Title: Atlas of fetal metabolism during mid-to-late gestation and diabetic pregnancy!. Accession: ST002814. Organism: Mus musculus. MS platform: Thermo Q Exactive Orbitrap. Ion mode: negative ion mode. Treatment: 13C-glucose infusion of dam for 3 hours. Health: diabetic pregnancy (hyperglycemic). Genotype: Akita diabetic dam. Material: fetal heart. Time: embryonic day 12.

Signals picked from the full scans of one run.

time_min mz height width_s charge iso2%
18.32 830.7325 2.9e4 24 - -
18.32 782.0724 2.8e4 28 - -
18.32 873.7093 2.7e4 21 - -
18.32 144.9930 2.7e4 34 - -
18.32 984.1696 2.3e4 21 - -
18.32 537.8301 2.2e4 17 - -
18.32 760.0899 2.2e4 17 - -
18.32 888.0378 2.0e4 17 - -
18.32 787.3969 1.9e4 24 - -
18.32 442.8640 1.9e4 28 - -
18.32 172.0967 1.4e4 38 - -
18.38 100.9962 1.8e5 25 - -
18.38 654.7855 1.7e5 31 - -
18.38 791.7365 1.4e5 31 1 -
18.38 237.9313 1.4e5 24 - -
18.38 122.9809 1.4e5 28 - -
18.38 844.7191 1.2e5 24 1 -
18.38 908.7044 1.1e5 31 - -
18.38 100.9875 1.1e5 34 - -
18.38 754.0800 1.0e5 24 - -
18.38 101.0110 8.5e4 17 - -
18.38 760.7496 8.4e4 28 - -
18.38 767.4116 8.2e4 21 - -
18.38 124.0001 8.1e4 31 - -
18.38 368.3826 7.9e4 34 2 -
18.38 666.2785 7.7e4 24 2 -
18.38 356.9029 7.3e4 31 - -
18.38 343.8954 6.9e4 38 - -
18.38 188.9661 6.8e4 28 - -
18.38 652.7881 6.4e4 34 - -
18.38 866.7130 6.3e4 28 - -
18.38 719.2607 5.8e4 24 2 -
18.38 100.9700 5.7e4 31 - -
18.38 749.7587 5.3e4 28 - -
18.38 895.3657 5.1e4 21 - -
18.38 855.7233 4.7e4 21 - -
18.38 166.9793 4.6e4 28 - -
18.38 190.9537 4.5e4 21 - -
18.38 81.9896 4.5e4 34 - -
18.38 686.2739 4.5e4 24 2 -
